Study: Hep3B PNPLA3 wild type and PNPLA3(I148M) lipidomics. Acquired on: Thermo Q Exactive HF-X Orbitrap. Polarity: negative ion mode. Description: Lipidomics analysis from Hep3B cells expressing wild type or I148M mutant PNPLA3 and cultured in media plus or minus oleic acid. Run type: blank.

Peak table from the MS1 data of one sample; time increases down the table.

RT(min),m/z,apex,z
11.91,878.1450,4.2e4,-
11.91,507.4782,3.6e4,-
11.93,794.6327,4.6e4,-
11.93,250.9646,3.3e4,-
11.93,209.0038,2.0e4,-
11.94,1071.1673,4.3e4,1
11.96,831.1104,3.2e4,-
11.96,227.0922,2.6e4,-
11.97,877.1449,5.2e4,-
11.97,212.9987,2.6e4,-
11.97,897.0353,2.4e4,-
11.97,899.0314,2.2e4,-
11.99,1073.1664,5.6e4,-
11.99,1144.1537,5.0e4,-
11.99,861.5928,4.9e4,-
11.99,213.9105,3.9e4,-
11.99,297.2436,2.2e4,-
12.00,213.9822,3.0e4,-
12.02,1177.1786,6.2e4,-
12.02,715.6132,4.2e4,-
12.02,721.1303,3.2e4,-
12.02,509.4581,2.7e4,-
12.02,236.1050,2.3e4,-
12.03,274.9768,5.4e4,-
12.03,451.4159,4.3e4,-
12.03,302.8325,3.8e4,-
12.03,1267.2512,3.3e4,1
12.03,749.0964,3.3e4,-
12.03,1087.1280,3.0e4,-
12.03,430.9291,2.4e4,-
12.05,469.4261,7.2e4,-
12.05,242.9945,5.9e4,-
12.05,493.4629,5.1e4,-
12.05,1211.2640,5.1e4,1
12.05,387.0975,5.0e4,-
12.05,226.9111,3.4e4,-
12.06,209.0667,5.6e4,-
12.06,1175.1808,5.1e4,1
12.06,717.1341,4.1e4,-
12.06,1178.1799,4.0e4,-
12.06,715.1356,4.0e4,-
12.06,221.1545,3.8e4,-
12.06,651.1459,3.6e4,-
12.06,537.4347,3.0e4,-
12.08,479.4473,4.2e4,-
12.08,727.6462,3.6e4,-
12.09,692.8561,2.3e4,-
12.14,1293.1693,4.2e4,-
12.16,1234.2034,2.5e4,-
12.16,755.0914,2.5e4,-
12.17,1154.2064,3.2e4,-
12.17,765.1234,2.9e4,-
12.18,774.6373,6.0e4,1
12.18,1115.2120,3.5e4,1
12.18,801.0821,2.6e4,-
12.18,817.0843,2.5e4,-
12.18,743.6339,2.4e4,-
12.18,815.0870,2.4e4,-
12.18,799.0851,2.0e4,-
12.21,1153.2069,3.0e4,-
12.21,823.6239,2.9e4,-
12.21,897.0348,2.3e4,-
12.21,789.0522,2.2e4,-
12.21,481.4273,2.2e4,-
12.23,871.6245,7.2e4,1
12.23,778.6381,3.8e4,-
12.23,1011.2024,3.2e4,1
12.23,650.8685,2.2e4,-
12.23,876.1472,2.2e4,-
12.23,895.0390,2.1e4,-
12.24,968.1948,5.0e4,1
12.24,202.9285,5.0e4,-
12.24,214.2073,3.4e4,-
12.26,770.5751,4.2e4,-
12.26,1155.2052,3.1e4,-
12.26,1145.1510,2.6e4,-
12.26,816.5652,2.4e4,-
12.29,865.0713,2.6e4,-
12.29,737.6787,2.5e4,-
12.29,805.6653,2.3e4,1
12.32,781.1253,2.9e4,-
12.35,827.1155,3.6e4,1
12.35,819.0815,2.3e4,-
12.38,214.2112,3.7e4,-
12.41,833.0463,2.1e4,-
12.43,329.2334,2.3e4,-
12.45,214.2091,3.5e4,-
12.46,871.6246,6.3e4,1
12.46,774.6377,5.1e4,1
12.46,839.6194,3.5e4,-
12.48,599.4508,2.0e4,-
12.51,845.5980,5.3e4,-
12.51,805.6659,2.9e4,-
12.54,742.6324,3.9e4,-
12.54,214.2135,3.2e4,-
12.54,272.8608,2.3e4,-
12.56,270.8601,2.2e4,-
12.57,656.8856,2.4e4,-
12.59,1011.2014,2.8e4,1
12.59,260.9164,2.2e4,-
12.62,359.0709,2.6e4,-
12.64,795.1522,2.5e4,-
12.64,551.5050,2.2e4,-
12.64,727.6012,2.1e4,-
12.64,535.4736,2.0e4,-
12.65,440.8890,2.7e4,-
12.65,536.8843,2.5e4,-
12.65,699.6176,2.1e4,-
12.67,1175.1801,4.5e4,-
12.67,738.5839,2.4e4,-
12.67,707.5016,2.0e4,-
12.68,815.5625,3.0e4,-
12.68,595.5678,2.3e4,-
12.68,274.0881,2.0e4,-
12.70,262.9762,2.3e4,-
12.70,523.4738,2.2e4,-
12.70,747.1642,2.0e4,-
12.72,748.6169,4.3e4,-
12.72,795.5888,3.3e4,-
12.72,647.4100,2.9e4,-
12.72,362.9415,2.9e4,-
12.72,618.8518,2.8e4,-
12.72,233.1545,2.4e4,-
12.73,1179.1806,3.0e4,-
12.73,243.1601,3.0e4,-
12.73,793.1555,2.4e4,-
12.75,1085.1851,6.8e4,-
12.75,794.6327,6.0e4,-
12.75,1028.1918,5.7e4,-
12.75,861.5929,5.4e4,-
12.75,1176.1803,5.1e4,1
12.75,549.5253,2.9e4,-
12.75,531.4627,2.9e4,-
12.75,227.0924,2.6e4,-
12.75,498.4614,2.4e4,-
12.75,230.9860,2.3e4,-
12.75,217.1122,2.1e4,-
12.75,218.9861,2.0e4,-
12.76,1003.1711,5.2e4,-
12.76,1127.1768,3.1e4,-
12.76,340.2033,3.0e4,-
12.78,811.5825,4.8e4,-
12.78,1002.1740,4.0e4,-
12.78,538.5288,2.8e4,-
12.78,497.4397,2.1e4,-
12.79,239.0923,2.6e4,-
12.79,488.8936,2.5e4,-
12.82,214.2160,5.9e4,-
12.82,212.9646,4.3e4,-
12.82,203.9407,3.9e4,-
12.82,629.4432,3.6e4,-
12.82,553.5210,2.7e4,-
12.82,579.5722,2.3e4,-
12.82,583.4559,2.3e4,-
12.84,1011.2015,4.3e4,1
12.85,1030.1908,3.8e4,-
12.85,312.1722,3.4e4,-
12.85,302.8318,2.9e4,-
12.87,465.4313,5.5e4,-
12.87,296.8932,5.0e4,-
12.87,440.8889,3.7e4,-
12.87,624.8686,3.5e4,-
12.87,207.9309,2.7e4,-
12.88,512.4768,4.9e4,-
12.88,710.6506,3.8e4,-
12.88,371.0097,3.5e4,-
12.88,400.9092,3.4e4,-
12.88,537.4895,3.1e4,-
12.90,649.5459,5.1e4,-
12.90,262.9762,4.8e4,-
12.90,743.5953,4.2e4,-
12.90,249.0317,3.5e4,-
12.90,297.0593,3.4e4,-
12.90,271.2280,3.0e4,-
12.90,280.9667,2.3e4,-
12.91,804.5767,7.3e4,1
12.91,588.8980,4.8e4,-
12.91,649.4821,4.8e4,-
12.93,742.5399,7.0e4,-
12.93,524.5128,6.0e4,-
12.93,368.9616,5.3e4,-
12.93,1026.8542,5.2e4,-
12.93,250.9646,3.7e4,-
12.94,242.4978,3.1e4,-
12.96,593.1230,6.3e4,-
12.96,479.4471,4.1e4,-
12.97,213.9823,4.4e4,-
12.99,617.4453,6.6e4,-
12.99,594.5032,4.8e4,-
13.00,693.5098,7.2e4,-
13.00,699.5109,4.7e4,-
13.02,484.4456,6.8e4,-
13.02,615.4470,6.5e4,-
13.02,767.5434,3.9e4,-
13.03,344.9791,4.7e4,-
13.03,242.1760,4.0e4,-
13.05,397.3685,5.9e4,-
13.05,1343.2724,5.0e4,-
13.05,710.6503,4.4e4,-
13.06,486.9972,7.2e4,-
